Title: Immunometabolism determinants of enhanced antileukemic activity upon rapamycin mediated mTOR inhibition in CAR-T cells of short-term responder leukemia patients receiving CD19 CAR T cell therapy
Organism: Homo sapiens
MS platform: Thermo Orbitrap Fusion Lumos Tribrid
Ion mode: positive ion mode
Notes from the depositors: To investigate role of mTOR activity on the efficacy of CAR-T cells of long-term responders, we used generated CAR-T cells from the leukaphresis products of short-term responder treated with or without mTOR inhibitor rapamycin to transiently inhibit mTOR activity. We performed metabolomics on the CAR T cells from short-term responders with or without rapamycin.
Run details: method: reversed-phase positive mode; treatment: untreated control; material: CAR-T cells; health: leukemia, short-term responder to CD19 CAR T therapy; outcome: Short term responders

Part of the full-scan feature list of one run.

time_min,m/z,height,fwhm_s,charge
1.74,340.0024,2.2e6,4,1
1.74,421.0395,3.0e5,2,-
1.75,131.0307,1.5e6,2,-
1.75,139.0502,1.1e6,3,1
1.75,130.0244,5.5e5,3,-
1.75,349.0181,3.0e5,4,-
1.76,348.9555,6.9e5,8,-
1.77,118.0862,1.2e6,5,1
1.77,216.0329,1.1e6,5,-
1.77,437.0753,9.4e5,6,1
1.77,142.0214,5.4e5,5,-
1.77,194.1176,5.1e5,23,-
1.77,295.0365,4.5e5,6,-
1.77,147.5254,4.2e5,7,-
1.77,294.0060,4.0e5,7,-
1.77,417.0696,3.9e5,6,-
1.77,114.0265,3.0e5,6,-
1.78,179.0489,2.1e6,6,1
1.78,132.0370,1.9e6,7,-
1.78,131.0308,1.8e6,5,-
1.78,141.0151,1.8e6,6,-
1.78,218.0352,1.3e6,6,-
1.78,139.0502,1.3e6,3,1
1.78,151.0539,1.1e6,7,-
1.78,160.0320,1.1e6,5,1
1.78,437.0281,1.0e6,5,1
1.78,140.0089,7.8e5,6,-
1.78,130.0245,7.2e5,3,-
1.78,431.0582,6.1e5,6,1
1.78,303.9580,5.8e5,9,-
1.78,113.0202,4.9e5,7,-
1.78,213.0797,3.7e5,6,-
1.78,444.0280,3.2e5,6,-
1.78,545.0069,3.1e5,6,-
1.78,459.0099,3.1e5,6,-
1.78,459.0573,2.9e5,6,-
1.78,529.0350,2.9e5,5,-
1.78,627.1102,2.9e5,4,-
1.79,235.0154,1.3e6,7,-
1.79,402.0331,1.2e6,6,1
1.79,121.0396,9.7e5,5,-
1.79,210.0608,5.9e5,7,-
1.79,424.0152,4.4e5,6,1
1.79,129.0182,4.4e5,6,-
1.79,223.9915,4.2e5,8,-
1.79,150.0477,3.5e5,7,-
1.80,247.0076,1.8e6,9,-
1.80,133.0433,5.8e5,6,-
1.80,205.9809,4.3e5,9,-
1.80,441.9978,4.2e5,6,-
1.80,314.0590,3.9e5,6,-
1.80,265.0342,3.8e5,8,-
1.80,281.0118,3.7e5,9,-
1.80,411.0683,3.5e5,5,-
1.80,112.0139,2.9e5,7,-
1.82,296.9840,3.3e5,9,-
1.84,128.9507,9.0e5,8,-
1.84,286.9556,6.0e5,8,-
1.85,153.0407,8.3e5,5,-
1.86,312.1114,5.5e5,8,1
1.87,131.0310,5.3e5,2,-
1.90,130.0497,7.4e5,2,-
1.90,123.0804,5.9e5,18,-
1.91,193.0681,3.5e5,5,2
1.92,140.9820,2.9e5,2,-
1.93,128.9507,8.9e5,6,-
1.94,129.0522,6.0e5,4,-
1.95,131.0531,7.4e5,2,-
1.98,208.1543,1.7e6,5,1
1.98,136.0757,1.2e6,2,-
1.98,123.0439,4.7e5,2,-
1.99,259.0925,1.4e6,4,1
1.99,335.0237,3.5e5,5,-
1.99,174.0138,3.2e5,6,-
2.00,274.9723,6.0e5,6,-
2.00,227.9984,5.9e5,7,-
2.00,119.0491,5.6e5,2,1
2.00,281.0744,4.3e5,4,-
2.01,246.9774,5.8e5,6,-
2.01,348.9886,3.7e5,5,-
2.02,229.9748,2.1e6,5,1
2.02,123.0440,1.2e6,2,1
2.02,128.9508,1.1e6,4,-
2.02,271.0013,6.6e5,5,-
2.02,139.9633,5.1e5,10,-
2.02,200.9722,5.0e5,20,-
2.02,260.9725,4.5e5,7,-
2.02,281.9461,4.1e5,5,-
2.02,122.0964,3.0e5,193,-
2.03,147.0441,9.3e5,5,1
2.03,119.0491,8.7e5,3,1
2.03,116.9661,6.5e5,12,-
2.03,204.0631,6.1e5,5,1
2.07,635.1408,8.9e5,7,-
2.07,667.0778,2.9e5,9,-
2.08,118.0862,1.3e6,23,-
2.08,484.1165,8.4e5,7,1
2.08,116.9662,7.6e5,12,-
2.08,326.0568,5.7e5,7,2
2.08,236.9388,3.7e5,17,-
